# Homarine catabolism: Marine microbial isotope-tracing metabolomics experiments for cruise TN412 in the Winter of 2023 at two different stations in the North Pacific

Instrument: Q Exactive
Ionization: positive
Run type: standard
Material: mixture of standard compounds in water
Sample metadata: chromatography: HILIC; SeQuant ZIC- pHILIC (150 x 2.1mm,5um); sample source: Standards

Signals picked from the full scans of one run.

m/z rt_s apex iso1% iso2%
268.099 1120 3.5e4 - -
272.970 1120 2.8e4 - -
210.109 1121 6.2e4 - -
240.998 1121 2.9e4 - -
139.112 1121 2.4e4 - -
112.076 1121 2.4e4 - -
201.030 1121 2.4e4 - -
215.972 1121 2.3e4 - -
120.024 1123 4.4e4 - -
159.065 1124 2.2e4 - -
111.081 1124 2.3e4 - -
101.071 1126 2.8e4 - -
156.991 1126 2.6e4 - -
100.113 1127 7.3e4 - -
178.986 1127 3.5e4 - -
126.092 1127 2.5e4 - -
140.107 1127 2.4e4 - -
77.039 1129 5.7e4 - -
139.988 1130 4.2e4 - -
354.978 1130 2.6e4 - -
392.288 1131 3.9e4 - -
259.008 1131 3.0e4 - -
367.094 1132 1.0e5 - -
115.964 1132 2.4e4 - -
309.991 1132 2.3e4 - -
172.153 1132 2.2e4 - -
94.546 1133 1.1e5 - -
439.995 1133 3.0e4 - -
97.077 1133 2.3e4 - -
193.002 1134 2.5e4 - -
77.039 1135 4.6e4 - -
603.894 1135 2.6e4 - -
130.159 1136 2.5e4 - -
127.112 1136 2.4e4 - -
60.058 1137 2.7e4 - -
171.102 1137 2.4e4 - -
101.028 1139 3.7e4 - -
159.065 1140 2.4e4 - -
111.067 1145 4.2e4 - -
274.959 1147 1.1e5 - -
94.546 1148 1.0e5 - -
448.951 1148 8.8e4 33 33
321.913 1148 6.9e4 - -
262.888 1148 6.3e4 - -
425.935 1148 4.0e4 - -
445.925 1148 3.1e4 - -
259.937 1149 3.2e4 - -
60.045 1150 1.5e5 - -
344.929 1150 1.3e5 17 -
320.929 1150 6.0e4 - -
550.869 1150 3.1e4 - -
325.884 1151 4.4e4 - -
366.911 1151 2.8e4 - -
343.295 1152 2.4e4 - -
339.264 1152 2.2e4 - -
324.077 1154 3.1e4 - -
183.033 1154 2.2e4 - -
77.039 1155 6.5e4 - -
215.164 1156 2.3e4 - -
186.185 1156 2.2e4 - -
605.893 1156 2.2e4 - -
240.998 1159 2.7e4 - -
268.993 1159 2.3e4 - -
184.057 1159 2.2e4 - -
297.049 1162 2.8e4 - -
113.071 1162 2.4e4 - -
336.326 1163 2.3e4 - -
182.078 1164 2.9e4 - -
165.064 1164 2.5e4 - -
116.071 1165 4.8e4 - -
130.098 1165 3.8e4 - -
101.028 1165 3.6e4 - -
84.045 1165 2.5e4 - -
176.116 1166 4.3e4 - -
158.093 1166 4.0e4 - -
124.051 1166 3.2e4 - -
83.536 1167 6.7e4 - -
229.199 1168 2.2e4 - -
219.109 1169 3.1e4 - -
156.983 1169 2.4e4 - -
343.296 1170 2.2e4 - -
94.546 1171 1.0e5 - -
238.115 1171 6.4e4 - -
173.081 1171 2.5e4 - -
124.004 1172 3.2e4 - -
89.071 1173 3.5e4 - -
222.112 1173 2.5e4 - -
115.076 1173 2.2e4 - -
138.027 1174 2.8e4 - -
105.074 1175 2.6e4 - -
102.128 1176 2.8e4 - -
226.180 1176 2.2e4 - -
94.546 1179 8.6e4 - -
142.004 1179 3.8e4 - -
232.984 1179 2.4e4 - -
130.159 1180 2.9e4 - -
353.981 1180 2.7e4 - -
111.081 1184 2.3e4 - -
525.894 1185 2.5e4 - -
456.959 1186 2.2e4 - -
